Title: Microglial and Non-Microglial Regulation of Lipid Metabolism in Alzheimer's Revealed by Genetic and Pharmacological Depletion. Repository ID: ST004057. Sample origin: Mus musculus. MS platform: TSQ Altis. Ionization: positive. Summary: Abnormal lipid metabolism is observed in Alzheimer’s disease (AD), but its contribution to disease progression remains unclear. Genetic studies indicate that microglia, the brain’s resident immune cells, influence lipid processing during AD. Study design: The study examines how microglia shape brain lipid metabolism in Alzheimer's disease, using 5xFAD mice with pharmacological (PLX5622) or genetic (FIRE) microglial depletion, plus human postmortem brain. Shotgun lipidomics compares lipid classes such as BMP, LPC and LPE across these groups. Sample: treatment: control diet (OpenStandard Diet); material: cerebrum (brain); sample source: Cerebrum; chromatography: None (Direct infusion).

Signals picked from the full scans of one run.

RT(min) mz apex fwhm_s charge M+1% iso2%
5.02 704.1 1.5e5 247 - - -
5.04 611.0 2.2e5 250 1 44 -
5.04 924.8 2.2e5 250 - - -
5.04 905.3 2.1e5 254 - - -
5.04 909.6 2.1e5 244 - - -
5.04 625.3 2.1e5 260 - - -
5.04 877.4 2.1e5 275 - - -
5.04 636.6 2.0e5 249 - - -
5.04 872.9 2.0e5 248 - - -
5.04 603.1 2.0e5 252 - - -
5.04 921.1 1.9e5 253 - - -
5.04 658.3 1.8e5 248 - - -
5.04 894.9 1.8e5 252 - - -
5.04 987.6 1.8e5 244 - - -
5.04 646.1 1.7e5 249 - - -
5.04 949.8 1.5e5 249 - - -
5.04 884.3 1.5e5 248 - - -
5.04 654.8 1.3e5 248 - - -
5.05 701.5 2.1e5 248 - - -
5.05 890.4 2.0e5 246 1 76 -
5.05 960.3 2.0e5 252 - - -
5.05 616.2 2.0e5 244 - - -
5.05 614.1 1.9e5 261 - - -
5.05 662.3 1.9e5 259 - - -
5.05 992.2 1.8e5 249 - - -
5.05 714.6 1.8e5 250 - - -
5.05 617.7 1.7e5 248 - - -
5.05 989.5 1.7e5 269 - - -
5.05 604.9 1.6e5 251 - - -
5.06 664.0 2.2e5 253 - - -
5.06 948.1 2.1e5 244 1 93 -
5.06 744.1 2.1e5 14 - - -
5.06 837.3 2.1e5 250 - - -
5.06 961.6 2.0e5 18 - - -
5.06 980.6 2.0e5 263 - - -
5.06 941.5 1.9e5 5 - - -
5.06 984.0 1.9e5 249 - - -
5.06 655.7 1.7e5 247 - - -
5.08 911.8 2.2e5 257 - - -
5.08 978.7 2.2e5 249 1 79 -
